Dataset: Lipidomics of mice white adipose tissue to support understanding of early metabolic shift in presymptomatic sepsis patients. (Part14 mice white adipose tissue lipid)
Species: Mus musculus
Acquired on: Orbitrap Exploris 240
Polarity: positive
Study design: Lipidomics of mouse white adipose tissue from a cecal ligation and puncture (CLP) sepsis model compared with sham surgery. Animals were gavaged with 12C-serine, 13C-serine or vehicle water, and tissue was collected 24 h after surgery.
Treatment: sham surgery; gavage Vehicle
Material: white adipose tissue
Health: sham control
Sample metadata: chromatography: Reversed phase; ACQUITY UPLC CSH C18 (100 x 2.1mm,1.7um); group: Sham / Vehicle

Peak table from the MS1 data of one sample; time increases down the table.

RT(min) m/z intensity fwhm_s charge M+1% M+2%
9.22 615.459 2.1e6 14 1 46 13
9.22 631.434 1.3e6 14 - - -
9.22 837.617 1.2e6 23 1 32 -
9.24 594.243 7.3e5 9 1 57 34
9.25 633.449 2.3e6 8 1 48 10
9.25 649.423 1.8e6 8 1 44 16
9.26 628.494 6.5e6 9 1 46 11
9.26 656.525 8.8e5 8 - - -
9.26 708.578 7.7e5 11 1 42 -
9.27 652.515 1.5e6 7 1 41 -
9.29 720.614 1.5e6 7 1 53 -
9.29 692.584 1.2e6 7 1 41 -
9.29 593.455 1.2e6 6 1 41 -
9.29 669.506 1.1e6 5 1 39 -
9.30 654.509 2.4e6 8 1 44 -
9.30 1194.818 1.8e6 7 1 88 -
9.30 609.428 1.7e6 5 1 39 -
9.31 588.499 6.1e6 7 1 46 -
9.31 361.274 1.7e6 9 - - -
9.31 571.471 1.5e6 7 1 39 -
9.33 664.552 4.4e6 8 1 42 -
9.33 730.574 3.7e6 9 1 46 12
9.33 773.588 1.6e6 9 - - -
9.33 770.604 8.0e5 14 - - -
9.33 555.480 7.6e5 7 - - -
9.34 710.595 1.1e6 4 - - -
9.34 1196.826 1.0e6 5 - - -
9.35 580.494 3.6e6 9 1 46 -
9.35 590.514 1.5e6 9 - - -
9.36 772.583 4.0e6 15 - - -
9.36 554.479 1.6e6 8 - - -
9.37 706.572 3.9e6 7 1 40 -
9.37 817.070 2.1e6 10 - - -
9.37 1185.352 1.4e6 3 - - -
9.37 573.488 1.3e6 10 - - -
9.37 1224.828 1.2e6 12 2 94 -
9.37 768.590 1.0e6 11 - - -
9.38 1160.350 5.0e6 10 - - -
9.38 1461.108 2.9e6 9 - - -
9.38 1224.331 2.2e6 10 1 52 -
9.38 203.081 2.1e6 11 - - -
9.38 1163.358 2.0e6 9 - - -
9.38 919.558 1.7e6 13 - - -
9.39 760.442 3.8e6 10 - - -
9.39 726.541 2.5e6 10 1 54 -
9.39 844.535 2.5e6 15 1 51 -
9.39 1160.855 2.1e6 12 - - -
9.40 742.539 2.2e6 9 - - -
9.40 765.598 2.0e6 10 - - -
9.40 813.550 1.8e6 9 - - -
9.40 1153.365 1.5e6 8 - - -
9.40 1201.327 1.3e6 11 - - -
9.40 523.472 1.1e6 16 - - -
9.40 227.449 8.4e5 12 - - -
9.41 203.086 3.9e6 10 - - -
9.41 1462.111 1.9e6 10 - - -
9.41 1106.170 1.4e6 11 - - -
9.41 834.219 1.4e6 7 - - -
9.41 773.077 1.4e6 9 - - -
9.42 400.272 1.8e6 8 - - -
9.42 1161.353 1.4e6 10 - - -
9.44 1460.104 3.4e6 10 - - -
9.44 1162.353 2.8e6 7 2 113 -
9.44 814.052 1.2e6 7 - - -
9.44 1105.167 1.2e6 10 - - -
9.44 920.562 1.0e6 11 - - -
9.45 771.577 6.3e6 11 2 78 -
9.45 780.062 5.7e6 11 - - -
9.45 799.545 5.5e6 14 1 39 -
9.45 1159.348 4.2e6 9 2 115 -
9.45 1152.868 3.6e6 9 - - -
9.45 761.445 1.9e6 4 - - -
9.45 833.672 1.5e6 14 - - -
9.45 1223.828 1.5e6 11 - - -
9.45 1202.328 1.1e6 9 - - -
9.45 798.594 9.2e5 12 - - -
9.46 1151.365 5.2e6 10 1 106 -
9.46 1193.344 1.5e6 11 2 138 -
9.46 1167.336 1.1e6 10 2 122 -
9.47 399.770 3.5e6 9 - - -
9.47 1185.856 3.1e6 6 1 52 -
9.47 1186.355 2.1e6 12 2 75 -
9.47 1104.172 1.3e6 4 - - -
9.47 739.546 9.5e5 7 - - -
9.48 834.679 1.0e6 4 - - -
9.49 783.066 1.9e6 13 - - -
9.49 744.590 1.2e6 8 - - -
9.51 926.252 2.9e6 10 - - -
9.51 752.560 1.6e6 7 - - -
9.51 1185.349 1.4e6 7 - - -
9.51 785.581 1.4e6 14 - - -
9.51 738.543 1.3e6 9 - - -
9.51 759.573 1.0e6 5 - - -
9.51 892.215 7.7e5 5 - - -
9.52 928.251 2.1e6 11 1 62 -
9.52 702.569 1.3e6 14 - - -
9.53 846.309 1.7e6 8 1 76 76
9.53 542.478 8.2e5 27 - - -
9.54 489.428 3.5e6 7 1 34 -
9.54 484.472 2.6e6 8 1 39 -
